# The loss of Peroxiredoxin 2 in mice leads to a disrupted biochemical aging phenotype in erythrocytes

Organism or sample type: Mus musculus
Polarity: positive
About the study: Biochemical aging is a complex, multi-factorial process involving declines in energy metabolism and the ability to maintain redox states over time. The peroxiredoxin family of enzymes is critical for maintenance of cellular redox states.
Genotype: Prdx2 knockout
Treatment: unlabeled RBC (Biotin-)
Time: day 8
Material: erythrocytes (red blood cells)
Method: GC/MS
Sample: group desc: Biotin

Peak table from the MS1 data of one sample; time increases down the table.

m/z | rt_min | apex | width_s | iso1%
86.2 | 11.36 | 9.7e4 | 1 | -
191.3 | 11.36 | 7.6e4 | 3 | -
69.1 | 11.36 | 1.9e5 | 1 | -
133.1 | 11.36 | 1.9e5 | 2 | -
56.1 | 11.36 | 1.4e5 | 1 | -
71.1 | 11.36 | 9.6e4 | 2 | -
311.7 | 11.36 | 9.3e4 | 1 | -
269.3 | 11.36 | 9.0e4 | 2 | -
97.1 | 11.36 | 8.5e4 | 2 | -
81.1 | 11.36 | 8.1e4 | 2 | -
131.7 | 11.36 | 7.8e4 | 2 | -
57.1 | 11.37 | 2.3e5 | 1 | -
116.1 | 11.37 | 1.4e5 | 2 | -
95.1 | 11.37 | 9.0e4 | 1 | -
115.3 | 11.37 | 8.6e4 | 2 | -
83.2 | 11.37 | 8.4e4 | 1 | -
72.0 | 11.37 | 1.2e5 | 2 | -
299.2 | 11.38 | 8.7e4 | 1 | 30
96.2 | 11.39 | 7.8e4 | 1 | -
193.1 | 11.40 | 7.2e4 | 4 | -
74.0 | 11.41 | 7.8e4 | 2 | -
146.4 | 11.41 | 8.1e4 | 3 | -
190.8 | 11.42 | 7.8e4 | 4 | -
299.1 | 11.46 | 8.6e4 | 1 | 24
281.2 | 11.46 | 9.9e4 | 6 | -
208.1 | 11.46 | 1.4e5 | 2 | -
188.9 | 11.54 | 1.1e5 | 2 | -
292.3 | 11.54 | 6.7e4 | 1 | -
133.1 | 11.55 | 3.0e5 | 1 | -
216.0 | 11.55 | 2.7e5 | 1 | -
221.2 | 11.55 | 2.7e5 | 1 | 14
304.1 | 11.55 | 2.6e5 | 1 | -
432.4 | 11.55 | 1.8e5 | 1 | -
317.3 | 11.55 | 1.7e5 | 1 | -
131.0 | 11.55 | 1.6e5 | 1 | -
190.1 | 11.55 | 1.6e5 | 1 | -
103.4 | 11.55 | 1.5e5 | 2 | -
146.3 | 11.55 | 1.5e5 | 1 | -
291.7 | 11.55 | 1.4e5 | 2 | -
293.2 | 11.55 | 1.4e5 | 1 | 25
367.2 | 11.55 | 1.3e5 | 1 | -
290.8 | 11.55 | 1.2e5 | 2 | -
209.1 | 11.55 | 1.0e5 | 1 | -
433.3 | 11.55 | 1.0e5 | 1 | 41
203.3 | 11.55 | 9.1e4 | 2 | -
55.2 | 11.55 | 8.7e4 | 1 | -
215.2 | 11.55 | 8.4e4 | 3 | -
130.1 | 11.55 | 8.1e4 | 1 | -
143.1 | 11.55 | 7.9e4 | 1 | -
368.1 | 11.55 | 7.8e4 | 1 | -
243.2 | 11.55 | 7.6e4 | 1 | -
230.4 | 11.55 | 7.4e4 | 1 | -
177.1 | 11.55 | 7.0e4 | 1 | -
302.5 | 11.55 | 6.9e4 | 1 | -
103.1 | 11.55 | 1.7e5 | 1 | 14
145.6 | 11.55 | 1.5e5 | 2 | -
291.2 | 11.55 | 1.4e5 | 1 | -
189.3 | 11.55 | 9.9e4 | 2 | -
59.1 | 11.55 | 8.7e4 | 1 | -
71.4 | 11.55 | 7.9e4 | 2 | -
134.1 | 11.55 | 7.7e4 | 2 | -
266.7 | 11.55 | 6.8e4 | 2 | -
96.0 | 11.56 | 7.6e4 | 5 | -
117.1 | 11.56 | 7.0e4 | 2 | -
209.3 | 11.59 | 7.4e4 | 2 | -
206.1 | 11.60 | 9.9e4 | 1 | -
206.6 | 11.62 | 2.1e5 | 1 | -
205.4 | 11.62 | 7.3e4 | 1 | -
67.1 | 11.62 | 6.7e4 | 3 | -
104.2 | 11.62 | 3.1e5 | 1 | -
78.1 | 11.62 | 1.6e5 | 2 | -
89.4 | 11.62 | 1.6e5 | 1 | -
119.2 | 11.62 | 1.5e5 | 1 | -
70.0 | 11.62 | 1.3e5 | 2 | -
65.1 | 11.62 | 1.3e5 | 1 | -
132.2 | 11.62 | 9.5e4 | 1 | -
54.3 | 11.62 | 9.2e4 | 1 | -
148.2 | 11.62 | 9.0e4 | 1 | -
106.1 | 11.62 | 8.6e4 | 1 | -
118.2 | 11.62 | 7.9e4 | 1 | -
120.0 | 11.62 | 6.9e4 | 2 | -
84.4 | 11.62 | 6.8e4 | 2 | -
131.1 | 11.62 | 6.6e4 | 2 | -
71.1 | 11.63 | 3.0e5 | 1 | -
69.1 | 11.63 | 1.6e5 | 2 | -
134.2 | 11.63 | 1.5e5 | 1 | -
56.2 | 11.63 | 1.5e5 | 1 | -
77.0 | 11.63 | 1.4e5 | 2 | -
79.1 | 11.63 | 1.3e5 | 1 | -
117.1 | 11.63 | 1.3e5 | 1 | -
85.2 | 11.63 | 1.2e5 | 1 | -
103.3 | 11.63 | 9.4e4 | 1 | -
299.1 | 11.63 | 1.3e5 | 2 | -
90.1 | 11.63 | 9.2e4 | 2 | -
217.2 | 11.63 | 7.8e4 | 2 | -
104.5 | 11.63 | 6.9e4 | 1 | -
53.1 | 11.64 | 7.0e4 | 1 | -
146.7 | 11.65 | 7.9e4 | 2 | -
191.1 | 11.66 | 8.1e4 | 1 | -
96.1 | 11.68 | 6.8e4 | 2 | -
